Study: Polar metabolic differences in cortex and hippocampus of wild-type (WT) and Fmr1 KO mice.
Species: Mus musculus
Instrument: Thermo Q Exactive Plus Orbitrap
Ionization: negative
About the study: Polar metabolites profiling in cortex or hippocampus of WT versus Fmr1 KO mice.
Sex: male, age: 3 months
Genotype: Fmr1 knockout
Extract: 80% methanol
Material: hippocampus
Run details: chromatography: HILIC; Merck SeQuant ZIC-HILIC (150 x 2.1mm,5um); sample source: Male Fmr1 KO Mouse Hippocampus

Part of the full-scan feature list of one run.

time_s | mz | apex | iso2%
99 | 309.154 | 1.5e5 | -
99 | 283.138 | 9.1e4 | -
99 | 679.009 | 7.0e4 | -
99 | 507.273 | 5.0e4 | -
99 | 532.277 | 5.0e4 | -
99 | 283.229 | 4.2e4 | -
100 | 279.164 | 3.0e5 | -
100 | 299.259 | 2.0e5 | -
100 | 337.206 | 1.4e5 | -
100 | 265.163 | 1.3e5 | -
100 | 279.233 | 1.1e5 | -
100 | 269.131 | 7.4e4 | -
100 | 299.159 | 6.0e4 | -
100 | 313.148 | 5.6e4 | -
100 | 299.109 | 5.5e4 | -
100 | 283.101 | 5.5e4 | -
100 | 298.247 | 4.9e4 | -
100 | 275.169 | 4.6e4 | -
100 | 437.267 | 4.5e4 | -
100 | 522.284 | 2.0e5 | -
100 | 251.096 | 1.1e5 | -
100 | 265.160 | 1.1e5 | -
100 | 327.164 | 9.9e4 | -
100 | 242.220 | 7.5e4 | -
100 | 279.197 | 7.0e4 | -
100 | 379.216 | 6.8e4 | -
100 | 393.055 | 5.2e4 | -
100 | 249.154 | 5.1e4 | -
100 | 697.357 | 3.9e4 | -
100 | 341.270 | 3.3e4 | -
100 | 324.172 | 3.3e4 | -
100 | 297.117 | 3.1e4 | -
101 | 945.509 | 2.7e5 | -
101 | 271.228 | 2.4e5 | -
101 | 745.699 | 2.1e5 | -
101 | 80.300 | 2.0e5 | -
101 | 928.974 | 1.3e5 | -
101 | 253.181 | 8.9e4 | -
101 | 237.116 | 5.3e4 | -
101 | 247.170 | 4.1e4 | -
